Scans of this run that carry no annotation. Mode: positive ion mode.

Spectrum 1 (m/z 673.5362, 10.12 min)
673.5368 999
673.8825 12
673.9728 5

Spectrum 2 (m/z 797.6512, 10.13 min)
85.1037 244
89.0622 899
99.1193 133
113.1351 179
117.0934 227
127.1508 138
131.1092 505
147.1045 351
169.1984 288
175.1364 147
177.1158 200
197.2304 130
213.2258 160
257.2528 999
258.2563 196
285.2847 323
315.2959 910
316.2991 196

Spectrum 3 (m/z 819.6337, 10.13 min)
819.6342 999
820.0165 8

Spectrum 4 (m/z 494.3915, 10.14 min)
71.0877 90
73.0319 79
80.0565 96
85.1035 110
87.0470 145
89.0620 516
102.0713 104
111.0760 48
117.0945 97
124.0825 48
131.0725 51
133.0883 999
134.0901 83
155.1026 48
175.1370 44
177.1155 280
178.1182 49
221.1445 70

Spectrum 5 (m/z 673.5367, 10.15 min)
673.5373 999
673.8831 14
673.9736 8

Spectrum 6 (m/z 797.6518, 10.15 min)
85.1037 267
89.0621 945
99.1193 135
113.1350 176
117.0934 230
127.1507 159
131.1093 528
147.1045 334
169.1987 291
175.1364 126
177.1156 208
197.2307 146
213.2259 152
257.2528 999
258.2560 187
285.2847 354
315.2961 876
316.2992 192

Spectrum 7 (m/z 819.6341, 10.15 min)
819.6348 999
820.0180 11

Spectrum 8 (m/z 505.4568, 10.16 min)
59.0536 92
71.0884 387
85.1035 999
86.1069 75
97.1034 100
99.1192 189
113.1354 144
117.0932 338
127.1512 132
133.0879 90
141.1664 147
155.1826 131
175.1366 60
197.2300 203
255.2734 106
289.1686 57
313.3170 111
333.1952 160

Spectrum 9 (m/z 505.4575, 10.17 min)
59.0532 51
71.0882 385
83.0881 49
85.1037 999
86.1067 70
97.1035 81
99.1195 162
111.1199 53
113.1354 124
117.0936 287
127.1517 119
141.1672 129
155.1840 86
175.1369 42
197.2305 148
255.2740 94
313.3163 102
333.1970 57

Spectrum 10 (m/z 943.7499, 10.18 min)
85.1037 135
89.0622 406
99.1192 96
113.1352 133
117.0938 196
127.1510 98
131.1095 215
133.0887 112
169.1989 330
175.1368 133
177.1159 381
213.2260 238
235.1593 108
257.2531 999
258.2567 189
285.2850 102
301.2804 192
403.3509 120

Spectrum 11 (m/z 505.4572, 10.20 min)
59.0534 65
71.0882 421
83.0879 59
85.1037 999
86.1070 83
97.1036 71
99.0837 30
99.1193 153
111.1190 50
113.1349 109
117.0935 265
127.1510 105
141.1674 108
155.1823 87
175.1364 32
197.2298 139
255.2729 87
313.3163 89

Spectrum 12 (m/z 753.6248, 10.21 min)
85.1037 483
89.0622 328
99.1193 255
113.1348 353
117.0937 437
127.1508 420
133.0890 282
141.1669 403
155.1828 229
175.1363 303
191.1315 252
197.2305 999
241.2577 582
271.2690 208
285.2846 284
329.3120 945
330.3156 230
387.3553 194

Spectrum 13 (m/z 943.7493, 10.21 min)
85.1038 274
89.0623 776
99.1194 186
113.1350 244
117.0936 486
127.1507 233
131.1092 309
133.0888 350
169.1987 362
175.1367 264
177.1156 764
197.2307 405
213.2259 276
241.2573 222
257.2527 999
285.2844 709
301.2802 219
329.3121 363

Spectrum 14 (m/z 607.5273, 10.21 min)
71.0880 355
85.1036 762
87.0829 195
97.1035 177
99.1193 293
103.0776 569
111.1193 192
113.1349 359
117.0935 310
127.1507 439
141.1670 462
155.1825 277
197.2305 798
198.2347 128
241.2578 382
299.3007 999
300.3038 213
357.3433 267

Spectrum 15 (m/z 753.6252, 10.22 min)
71.0884 237
85.1037 572
89.0624 407
99.1195 292
113.1351 409
117.0935 435
127.1511 471
133.0887 308
141.1669 421
155.1828 248
175.1366 294
191.1320 236
197.2307 999
241.2577 553
271.2693 249
285.2854 249
329.3125 912
330.3158 205

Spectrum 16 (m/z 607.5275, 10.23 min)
71.0883 347
85.1036 933
87.0830 236
97.1038 248
99.1194 350
103.0779 614
111.1195 214
113.1351 371
117.0937 300
127.1509 496
141.1670 488
155.1827 282
197.2306 905
198.2335 138
241.2581 382
299.3005 999
300.3040 181
357.3445 284

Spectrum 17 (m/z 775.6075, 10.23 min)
775.6083 999
775.9802 8

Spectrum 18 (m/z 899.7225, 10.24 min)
85.1039 242
89.0623 231
99.1194 190
113.1352 269
117.0938 297
127.1508 195
133.0887 204
169.1989 900
170.2022 120
175.1366 291
191.1320 178
213.2260 856
214.2292 133
257.2530 281
301.2804 999
302.2838 203
329.3123 98
359.3237 219

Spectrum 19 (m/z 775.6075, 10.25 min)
775.6083 999
775.9805 8

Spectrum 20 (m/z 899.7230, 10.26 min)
85.1038 263
89.0623 268
99.1192 202
113.1352 278
117.0937 344
127.1510 213
133.0888 245
169.1989 925
170.2026 125
175.1367 305
191.1321 170
197.2305 148
213.2260 851
257.2533 291
301.2803 999
302.2836 207
329.3121 179
359.3239 221

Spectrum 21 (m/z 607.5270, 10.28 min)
71.0881 414
85.1036 999
87.0830 242
97.1033 246
99.1193 361
103.0779 607
111.1196 193
113.1349 374
117.0934 216
127.1507 472
141.1665 469
155.1825 271
197.2305 901
198.2336 126
241.2572 324
299.3004 925
300.3044 169
357.3437 215

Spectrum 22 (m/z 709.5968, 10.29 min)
71.0880 110
85.1036 292
87.0461 112
89.0622 999
99.1192 107
113.1346 137
117.0941 206
127.1511 158
131.1090 397
141.1665 168
147.1046 382
155.1828 94
175.1356 124
197.2303 263
285.2845 920
286.2886 193
343.3279 754
344.3318 191

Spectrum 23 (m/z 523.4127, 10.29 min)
71.0882 65
85.1039 85
87.0458 62
87.0654 56
89.0625 522
99.0834 45
109.0791 62
115.0784 54
117.0932 266
131.0726 45
131.0918 50
133.0890 999
134.0909 62
169.1990 60
175.1369 108
177.1158 196
221.1437 97
233.1791 47

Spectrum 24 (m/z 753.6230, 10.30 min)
71.0879 145
85.1035 339
87.0828 139
99.1190 211
103.0776 361
111.1190 75
113.1347 263
117.0934 178
127.1506 196
169.1983 725
170.2016 105
175.1364 103
213.2253 502
214.2287 87
271.2683 999
272.2718 201
329.3111 379
330.3148 94

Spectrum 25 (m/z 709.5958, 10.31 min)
71.0883 111
85.1034 304
87.0461 116
89.0620 999
99.1188 117
113.1349 140
117.0934 189
127.1502 170
129.0934 102
131.1091 436
141.1663 157
147.1042 430
175.1358 120
197.2300 290
285.2841 935
286.2878 185
343.3269 747
344.3302 189

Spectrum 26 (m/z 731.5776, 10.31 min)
731.5785 999
731.9387 7

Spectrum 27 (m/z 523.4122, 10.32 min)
71.0882 46
80.0570 72
85.1031 114
87.0455 84
89.0622 472
102.0701 82
115.0766 47
117.0933 148
124.0819 60
131.0879 42
133.0885 999
134.0922 80
169.1967 41
175.0994 40
175.1374 49
177.1152 210
221.1435 76
279.1852 39

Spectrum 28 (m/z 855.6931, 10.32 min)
85.1034 235
89.0620 875
99.1190 146
113.1347 191
117.0933 289
127.1506 172
131.1090 508
147.1043 297
169.1984 262
175.1358 193
177.1156 310
197.2301 236
213.2252 146
257.2523 999
258.2552 185
285.2838 639
315.2953 920
316.2987 185

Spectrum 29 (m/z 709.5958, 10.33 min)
71.0877 138
85.1034 313
87.0463 119
89.0620 999
99.1189 112
113.1349 124
117.0933 153
127.1503 154
129.0935 84
131.1089 422
141.1661 158
147.1041 370
155.1821 89
197.2301 242
285.2839 730
286.2875 149
343.3269 610
344.3302 153

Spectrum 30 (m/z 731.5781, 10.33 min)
731.5783 999
731.9392 14
732.0330 7

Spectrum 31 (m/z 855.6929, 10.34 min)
85.1035 257
89.0620 901
99.1187 140
113.1349 200
117.0933 259
127.1504 186
131.1090 543
147.1041 313
169.1982 267
175.1360 176
177.1153 305
197.2298 211
213.2250 145
257.2520 999
258.2554 185
285.2839 619
315.2952 884
316.2985 186

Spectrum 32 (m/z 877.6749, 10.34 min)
877.6756 999
878.0730 7

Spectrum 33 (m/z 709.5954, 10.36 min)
71.0880 134
85.1033 302
87.0462 120
89.0620 999
97.1034 101
99.1190 116
113.1346 122
117.0930 141
127.1505 149
129.0929 87
131.1090 407
141.1664 148
147.1043 344
197.2298 219
285.2839 691
286.2874 139
343.3269 579
344.3305 136

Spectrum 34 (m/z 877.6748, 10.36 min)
877.6754 999
878.0722 9

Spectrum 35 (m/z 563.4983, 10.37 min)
59.0536 102
71.0877 476
85.1034 999
86.1067 76
97.1033 146
99.1192 228
111.1192 119
113.1344 182
115.0773 96
117.0934 623
125.1348 73
127.1506 197
141.1665 211
155.1822 175
175.1350 159
197.2304 277
255.2727 257
313.3155 291

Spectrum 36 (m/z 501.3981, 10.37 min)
71.0885 127
85.1032 251
87.0463 140
89.0618 999
90.0657 72
99.1192 66
102.0699 68
117.0944 366
131.0728 155
133.0880 794
134.0902 75
175.0997 58
175.1359 142
177.1150 957
178.1186 146
233.1810 61
235.1576 84
499.4058 117

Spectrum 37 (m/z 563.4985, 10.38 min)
59.0530 71
71.0881 434
83.0880 58
85.1034 999
86.1067 64
97.1032 79
99.1193 210
111.1189 78
113.1346 189
117.0932 457
127.1504 186
141.1663 195
155.1824 146
175.1359 90
197.2301 305
255.2724 207
313.3152 243
314.3204 59

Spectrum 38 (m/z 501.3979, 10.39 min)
71.0882 96
73.0308 96
80.0558 80
85.1039 181
87.0468 168
89.0618 973
90.0656 60
102.0688 118
111.0746 53
117.0943 266
131.0725 86
133.0884 999
134.0922 67
175.1378 104
177.1152 721
178.1213 105
235.1559 52
499.4090 72

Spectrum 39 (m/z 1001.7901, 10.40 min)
85.1038 244
89.0621 692
113.1344 217
117.0933 459
127.1503 223
131.1091 298
133.0880 301
169.1983 337
175.1358 253
177.1153 681
197.2300 304
213.2255 263
241.2568 190
257.2523 999
258.2554 202
285.2839 610
301.2793 199
329.3112 316

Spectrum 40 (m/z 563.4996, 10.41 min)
59.0531 66
71.0881 453
83.0881 49
85.1035 999
86.1068 84
97.1038 81
99.1191 219
111.1192 73
113.1348 175
117.0933 446
127.1508 194
141.1664 205
155.1833 142
175.1361 82
197.2302 249
255.2729 177
313.3159 225
314.3192 43

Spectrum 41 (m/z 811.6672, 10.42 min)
85.1036 352
89.0622 304
99.1190 196
111.1190 161
113.1348 283
117.0934 355
127.1505 360
133.0887 245
141.1663 361
155.1824 188
175.1360 300
191.1315 226
197.2304 902
241.2572 586
285.2844 287
329.3115 999
330.3150 219
387.3550 211

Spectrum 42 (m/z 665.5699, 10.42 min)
71.0884 239
85.1036 616
87.0828 173
97.1035 150
99.1192 245
103.0775 470
111.1192 192
113.1347 297
117.0934 288
127.1503 358
141.1664 394
155.1825 239
175.1360 142
197.2300 712
241.2570 347
299.3006 999
300.3035 212
357.3441 383

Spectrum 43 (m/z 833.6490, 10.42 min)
833.6494 999
834.0356 5

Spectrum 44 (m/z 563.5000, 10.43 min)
59.0535 68
71.0882 409
83.0878 50
85.1036 999
86.1069 69
97.1038 77
99.1193 217
111.1195 67
113.1350 172
117.0933 403
127.1507 178
141.1665 171
155.1830 125
175.1368 57
197.2304 242
198.2336 49
255.2735 140
313.3168 198

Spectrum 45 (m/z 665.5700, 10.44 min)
71.0880 263
85.1036 576
87.0830 168
97.1040 155
99.1193 262
103.0778 407
111.1194 167
113.1349 267
117.0935 250
127.1508 381
141.1666 386
155.1828 224
175.1363 148
197.2304 750
241.2575 335
299.3001 999
300.3044 213
357.3440 355

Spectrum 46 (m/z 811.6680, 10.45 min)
85.1037 373
89.0620 274
99.1193 224
113.1350 309
117.0935 342
127.1508 361
133.0885 215
141.1668 333
155.1825 179
175.1364 275
191.1319 202
197.2304 886
241.2574 537
271.2685 307
285.2847 279
329.3118 999
330.3150 224
387.3550 202

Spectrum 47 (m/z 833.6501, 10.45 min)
833.6501 999
834.0357 6

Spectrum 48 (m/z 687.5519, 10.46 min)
687.5522 999
687.9020 11

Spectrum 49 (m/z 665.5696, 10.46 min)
71.0882 235
85.1036 606
87.0829 176
97.1036 164
99.1193 206
103.0777 460
111.1194 159
113.1348 273
117.0934 217
127.1508 377
141.1665 373
155.1826 219
197.2304 741
198.2339 115
241.2573 349
299.3005 999
300.3039 211
357.3438 307

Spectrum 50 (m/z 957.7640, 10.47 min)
85.1034 257
89.0623 325
99.1192 218
113.1349 278
117.0932 412
127.1508 244
133.0886 315
169.1983 806
175.1363 376
197.2303 302
213.2257 795
241.2569 231
257.2527 275
285.2843 298
301.2798 999
302.2831 222
329.3117 466
359.3228 224

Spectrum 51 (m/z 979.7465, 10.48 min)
979.7471 999

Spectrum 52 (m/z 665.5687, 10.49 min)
71.0880 320
85.1035 690
87.0829 219
97.1031 167
99.1188 285
103.0776 492
111.1188 162
113.1348 311
117.0928 220
127.1505 405
141.1662 401
155.1821 219
197.2300 792
198.2331 124
241.2564 344
299.2998 999
300.3028 208
357.3430 301

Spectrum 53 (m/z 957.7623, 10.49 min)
85.1034 348
89.0619 534
99.1188 292
113.1347 378
117.0932 601
127.1503 358
133.0884 478
169.1981 836
175.1362 511
177.1152 316
197.2300 627
213.2253 778
221.1423 256
241.2571 405
257.2522 289
285.2843 548
301.2791 999
329.3110 868

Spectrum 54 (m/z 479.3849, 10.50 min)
71.0879 84
73.0316 40
83.0894 39
85.1034 66
87.0467 72
87.0650 45
89.0622 569
97.1019 34
99.1218 38
109.0759 38
117.0933 190
133.0884 999
134.0926 112
175.0983 44
175.1369 75
177.1157 150
191.1298 60
221.1461 41

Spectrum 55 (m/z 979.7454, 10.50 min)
975.7936 5
979.7453 999

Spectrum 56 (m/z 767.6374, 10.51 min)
71.0879 117
85.1033 292
89.0619 990
97.1032 101
99.1188 130
113.1345 139
117.0930 204
127.1503 169
131.1087 484
141.1660 167
147.1040 400
155.1812 92
175.1354 114
197.2295 279
285.2834 999
286.2875 200
343.3265 847
344.3295 205

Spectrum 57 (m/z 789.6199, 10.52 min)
789.6198 999
789.9941 6

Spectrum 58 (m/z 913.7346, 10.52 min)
85.1032 251
89.0618 847
113.1345 200
117.0930 340
127.1501 208
131.1086 540
147.1038 254
169.1979 205
175.1355 218
177.1151 429
197.2294 320
257.2515 960
258.2550 171
285.2834 999
286.2870 204
315.2944 794
316.2975 160
329.3106 222

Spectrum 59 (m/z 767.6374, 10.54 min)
71.0880 129
85.1033 292
87.0462 103
89.0618 999
99.1188 120
113.1344 142
117.0929 192
127.1503 168
131.1088 503
141.1660 186
147.1039 416
155.1822 104
175.1355 103
197.2298 282
285.2838 975
286.2870 206
343.3268 851
344.3300 208

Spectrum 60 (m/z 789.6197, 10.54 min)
789.6203 999
789.9958 13
790.0924 6

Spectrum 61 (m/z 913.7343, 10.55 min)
85.1034 222
89.0618 863
113.1346 188
117.0932 292
127.1503 202
131.1087 545
147.1039 263
169.1981 219
175.1357 210
177.1152 380
197.2298 291
257.2517 999
258.2550 174
285.2837 899
286.2874 184
315.2948 867
316.2983 185
329.3109 197

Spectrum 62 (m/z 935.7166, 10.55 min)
935.7172 999

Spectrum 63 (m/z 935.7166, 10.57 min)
935.7172 999
936.1268 5

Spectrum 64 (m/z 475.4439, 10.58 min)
71.0881 445
83.0877 105
85.1030 999
89.0643 48
97.1017 56
99.1197 128
111.1196 97
113.1339 73
117.0938 153
127.1503 86
133.0874 64
141.1680 67
155.1822 145
283.3041 46

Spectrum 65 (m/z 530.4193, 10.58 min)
71.0886 61
80.0565 82
85.1037 170
87.0454 84
87.0643 59
89.0621 787
97.1038 56
99.0827 54
102.0706 89
117.0931 358
124.0827 60
133.0879 999
134.0914 81
175.0984 56
175.1360 121
177.1153 680
178.1200 97
233.1789 54

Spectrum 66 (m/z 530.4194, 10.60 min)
71.0884 90
80.0562 102
85.1034 256
87.0455 73
89.0619 815
102.0693 120
109.0775 56
115.0788 63
117.0932 301
131.0738 83
131.0931 57
133.0884 999
134.0924 84
175.1360 115
177.1152 629
178.1176 60
221.1405 51
235.1581 58

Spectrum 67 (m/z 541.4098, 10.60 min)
85.1039 204
89.0620 434
117.0933 268
133.0880 376
177.1149 283
197.2301 145
257.2509 192
289.1667 999
345.1954 366
347.2079 156
371.2468 174
385.2614 254
399.2781 377
403.2368 159
413.2924 455
427.3106 450
501.3850 242
541.4158 193

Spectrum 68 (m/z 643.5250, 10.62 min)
643.5253 999
643.8629 15
643.9517 9

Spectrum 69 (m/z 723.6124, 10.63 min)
71.0878 160
85.1035 413
87.0826 145
97.1035 151
99.1190 203
103.0776 353
111.1192 169
113.1347 265
117.0935 249
127.1504 293
141.1663 344
155.1828 224
175.1360 176
197.2306 614
241.2570 331
299.3005 999
300.3038 199
357.3435 465

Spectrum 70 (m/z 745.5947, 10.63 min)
745.5955 999

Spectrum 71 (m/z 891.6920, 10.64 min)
891.6925 999

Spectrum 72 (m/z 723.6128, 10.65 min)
71.0882 200
85.1035 489
87.0826 167
97.1033 139
99.1190 226
103.0777 418
111.1194 161
113.1347 295
117.0933 262
127.1508 368
141.1664 334
155.1824 209
175.1363 132
197.2299 626
241.2571 302
299.3004 999
300.3036 210
357.3433 425

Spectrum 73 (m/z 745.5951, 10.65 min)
745.5952 999

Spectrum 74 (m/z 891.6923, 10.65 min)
891.6927 999

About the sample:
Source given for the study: food metagenome
MS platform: maXis
This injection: method: C18 RP-UHPLC, positive mode, maXis Impact; extract: ethanol
Data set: GFOP - Food - Plate8 normalLQ
